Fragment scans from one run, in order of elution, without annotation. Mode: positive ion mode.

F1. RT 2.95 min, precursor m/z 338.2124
strong (>30%): 116.069 237.133
medium (5-30%): 110.071 111.075 166.057 209.141 215.138 220.107 223.154 244.133 251.144 261.132 279.145 324.226

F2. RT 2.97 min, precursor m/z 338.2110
strong (>30%): 116.069 237.133
medium (5-30%): 110.072 117.072 164.112 166.061 209.138 220.107 238.138 251.149 261.136 262.124 279.143 336.188

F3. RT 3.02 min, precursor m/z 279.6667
strong (>30%): 120.081 166.084 171.151 199.140
medium (5-30%): 138.014 165.116 169.131 195.111 197.127 209.161 238.161 262.092 263.138 278.076

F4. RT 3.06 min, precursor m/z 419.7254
strong (>30%): 230.111
medium (5-30%): 183.147 213.084 217.131 231.113 240.167 245.126 252.130 337.222 365.220 399.197
weak (<5%): 155.080

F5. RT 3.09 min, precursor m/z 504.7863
strong (>30%): 230.112
medium (5-30%): 213.088 226.115 229.153 231.112 503.277
weak (<5%): 215.139 339.203 468.244

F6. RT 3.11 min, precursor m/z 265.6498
strong (>30%): 86.098 127.085 155.079 229.150 256.149
medium (5-30%): 87.100 156.086 183.147 211.122 214.137 217.135 243.154 245.103 262.155

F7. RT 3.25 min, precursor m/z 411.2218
strong (>30%): 116.067 169.131 195.075 197.127 215.139 217.133 241.082
medium (5-30%): 86.094 169.105 171.151 229.146 244.122 338.122 342.177

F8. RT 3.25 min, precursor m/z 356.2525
strong (>30%): 116.058 154.163 184.074 194.122 197.135 197.162 211.113 211.182 212.170 231.074 234.043 239.172 243.167 244.175

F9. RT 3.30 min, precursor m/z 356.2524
strong (>30%): 243.169 356.248
medium (5-30%): 154.156 191.117 197.164 211.181 227.173 229.156 230.117 239.170 240.177
weak (<5%): 116.068 223.099 270.128

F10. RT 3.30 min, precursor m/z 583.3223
strong (>30%): 116.068 183.150 215.136 230.113 244.123 251.143
medium (5-30%): 197.127 203.103 229.142 232.113 245.083 288.131 326.196 411.212

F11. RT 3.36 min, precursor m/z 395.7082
strong (>30%): 229.152 261.119
medium (5-30%): 86.094 116.071 120.080 136.073 155.080 183.147 217.130 230.153 233.124 245.128 302.147 318.141

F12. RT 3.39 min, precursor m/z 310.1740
strong (>30%): 165.102 310.172
medium (5-30%): 120.082 166.057 166.107 193.093 264.174
weak (<5%): 104.055 145.065 171.092 203.140 210.120 295.101 308.131

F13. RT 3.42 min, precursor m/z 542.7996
strong (>30%): 116.071 215.138 229.152 263.138 360.190
medium (5-30%): 169.136 212.106 230.114 244.124 245.114 264.140 296.197 361.195 540.353

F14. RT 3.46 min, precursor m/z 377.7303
strong (>30%): 229.150
medium (5-30%): 102.055 105.051 116.067 195.143 198.127 211.140 220.121 263.121 282.190 283.194 326.207 358.173 376.217

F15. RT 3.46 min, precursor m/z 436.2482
strong (>30%): 102.053 116.067 121.088 184.118 185.157 214.128 227.078 227.104 229.152 242.015 243.132 244.123 259.192 322.139

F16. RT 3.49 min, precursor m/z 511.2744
strong (>30%): 245.111 396.209
medium (5-30%): 116.067 171.146 199.140 229.154 230.109 244.124 246.109 283.127 342.182 368.212 383.234 455.253

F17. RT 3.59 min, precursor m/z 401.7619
strong (>30%): 229.153
medium (5-30%): 116.068 166.063 223.151 229.108 230.153 234.121 249.092 251.146 364.227 365.229 376.191
weak (<5%): 178.107 279.144

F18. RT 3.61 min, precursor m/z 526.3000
strong (>30%): 116.070 215.138 526.300
medium (5-30%): 166.089 171.090 227.150 229.152 244.126 245.126 302.149 312.170 383.210 395.223 413.220

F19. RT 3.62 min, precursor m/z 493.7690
strong (>30%): 116.069
medium (5-30%): 169.132 183.143 217.134 229.149 235.141 244.126 245.120 263.136 337.218 365.207 379.692 399.203 491.275

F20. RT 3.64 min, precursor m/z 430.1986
strong (>30%): 229.152 299.106
medium (5-30%): 158.082 171.089 174.056 215.134 227.151 230.160 244.128 258.152 296.095 298.175 316.164 324.093

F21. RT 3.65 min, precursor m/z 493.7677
strong (>30%): 116.070 183.145 217.129 229.152 235.137 245.123 263.133
medium (5-30%): 191.104 223.114 230.147 264.136 268.166 491.202 491.260

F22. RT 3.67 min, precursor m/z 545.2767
strong (>30%): 116.071 211.103 229.154
medium (5-30%): 120.077 230.109 233.125 244.122 261.156 325.150 326.208 376.185 436.182 453.199 454.187

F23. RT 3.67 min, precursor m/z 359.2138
strong (>30%): 116.071 133.060 166.060 213.072 229.153 233.136 244.100 245.133 247.134 250.107 251.130 279.141
medium (5-30%): 234.100 345.155

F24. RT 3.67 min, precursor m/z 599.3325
strong (>30%): 217.131 227.094 229.152 244.128 245.112 326.207 330.167 344.181 360.195 455.260 583.325
medium (5-30%): 194.111 229.119 243.178

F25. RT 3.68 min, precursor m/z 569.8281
strong (>30%): 229.152 245.112
medium (5-30%): 116.071 132.102 171.150 185.162 199.143 213.155 227.100 312.227 342.179 358.196 359.201 455.262

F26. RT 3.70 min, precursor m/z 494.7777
strong (>30%): 116.072 117.074 118.081 183.150 229.157 235.144 245.126 263.140
medium (5-30%): 129.072 217.128 251.145 300.149 360.178 482.293

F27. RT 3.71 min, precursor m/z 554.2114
strong (>30%): 229.156 245.110 326.203
medium (5-30%): 215.133 229.125 230.155 246.113 324.155 327.199 360.190 407.158 552.299 552.388 554.210

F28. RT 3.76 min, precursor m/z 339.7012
strong (>30%): 116.070 212.115
medium (5-30%): 117.007 117.069 185.047 185.105 186.107 195.079 213.122 223.086 280.170 281.173 325.160 325.195

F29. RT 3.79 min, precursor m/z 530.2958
strong (>30%): 229.152
medium (5-30%): 116.067 126.089 183.143 215.143 218.125 229.117 244.130 245.111 263.140 286.181 376.216 377.218 530.291

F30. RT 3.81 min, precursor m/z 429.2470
strong (>30%): 158.081 227.154 298.169 429.248
medium (5-30%): 130.064 157.073 171.089 184.113 198.107 215.140 299.178 312.170 316.166 418.195

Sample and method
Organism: Staphylococcus hominis
Instrument: maXis
Setting: healthy human skin isolate
Extract: methanol
Medium: Tryptic Soy Broth
Material: bacterial culture supernatant extract
Dataset: Staphylococcus healthy skin isolates
